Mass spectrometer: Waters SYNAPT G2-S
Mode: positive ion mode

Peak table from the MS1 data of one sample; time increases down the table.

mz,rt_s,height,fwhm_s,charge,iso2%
350.934,624,6.5e2,13,-,-
233.151,624,5.0e2,7,-,-
314.977,626,1.3e3,22,-,-
761.218,626,1.0e3,74,-,-
611.187,626,6.7e2,6,-,-
159.113,627,1.7e3,16,-,-
209.128,627,1.1e3,16,-,-
206.991,627,6.2e2,9,-,-
233.149,627,6.1e2,7,-,-
666.243,628,7.8e2,9,-,-
292.066,628,6.9e2,9,-,-
788.176,629,9.6e2,7,1,-
301.151,629,6.1e2,11,-,-
407.102,629,5.6e2,6,-,-
430.196,631,1.0e3,5,2,-
789.172,631,6.6e2,10,-,-
337.170,631,5.8e2,11,-,-
171.149,632,1.7e3,22,-,-
389.131,632,1.0e3,11,-,-
260.197,632,8.8e2,15,-,-
560.266,632,4.7e2,9,-,-
361.109,633,1.4e3,16,1,23
317.151,633,8.2e2,14,-,-
499.222,634,6.2e2,5,-,-
813.332,635,2.2e3,6,1,-
787.173,635,2.0e3,12,-,-
145.049,635,9.1e2,12,-,-
343.123,636,2.4e3,12,1,-
127.038,636,5.3e2,5,-,-
307.100,636,5.0e2,7,-,-
267.133,638,8.1e2,10,-,-
373.244,639,1.9e3,10,1,-
144.102,643,7.1e2,20,-,-
833.243,644,1.2e3,13,-,-
334.962,647,4.8e2,19,-,-
751.746,647,4.7e2,6,-,-
254.102,648,2.5e3,102,-,-
334.337,648,1.6e3,121,-,-
687.198,648,6.4e2,34,-,-
128.623,649,1.9e3,15,-,-
355.154,649,6.8e2,20,-,-
210.112,649,6.5e2,87,-,-
199.180,649,5.7e2,15,-,-
726.837,649,5.1e2,5,1,-
649.312,649,4.9e2,4,-,-
250.093,650,1.2e3,18,-,-
152.628,650,1.1e3,13,-,-
298.095,650,7.3e2,11,-,-
156.065,650,7.3e2,35,-,-
145.097,650,7.2e2,14,-,-
410.956,650,5.3e2,16,-,-
313.985,650,5.1e2,8,-,-
114.127,651,1.1e3,16,-,-
243.074,651,8.9e2,7,-,-
268.299,651,8.6e2,30,1,-
459.473,651,7.1e2,9,-,-
199.143,651,6.5e2,14,-,-
837.410,651,6.3e2,4,-,-
245.187,653,5.2e2,9,-,-
386.203,653,5.0e2,17,-,-
362.368,654,1.1e3,49,-,-
745.267,654,6.0e2,22,-,-
835.236,655,7.2e2,19,-,-
229.154,655,6.7e2,15,-,-
726.830,656,7.3e2,7,2,-
638.303,656,5.0e2,21,1,-
649.315,657,8.5e2,3,2,-
831.303,657,5.6e2,21,-,-
218.930,658,7.3e2,22,-,-
130.123,659,1.4e3,13,1,-
375.223,659,1.0e3,6,-,-
158.117,659,9.2e2,10,-,-
268.301,659,8.5e2,10,-,-
803.350,659,7.1e2,4,-,-
179.128,660,1.3e3,16,2,-
144.618,660,5.2e2,7,-,-
228.170,660,5.0e2,17,-,-
605.276,661,1.7e3,14,2,-
712.379,661,1.6e3,5,2,-
242.641,665,8.5e2,14,-,-
317.151,665,6.6e2,25,-,-
755.343,666,5.1e2,16,2,-
369.249,667,1.1e3,10,-,-
279.093,668,5.5e2,14,-,-
484.275,669,5.9e2,17,-,-
369.249,671,1.3e3,11,-,-
762.215,671,5.5e2,19,-,-
835.235,673,7.3e2,37,-,-
835.244,675,5.5e2,17,-,-
486.501,679,1.0e3,18,-,-
578.266,681,7.6e2,3,2,-
846.307,682,1.1e3,11,1,12
611.183,682,6.3e2,9,-,-
831.303,682,6.2e2,17,1,-
152.056,682,5.0e2,9,-,-
435.198,683,4.9e2,16,-,-
435.194,684,5.7e2,12,-,-
673.228,684,5.6e2,4,-,-
829.280,685,8.4e2,9,-,-
239.114,686,6.0e2,10,-,-
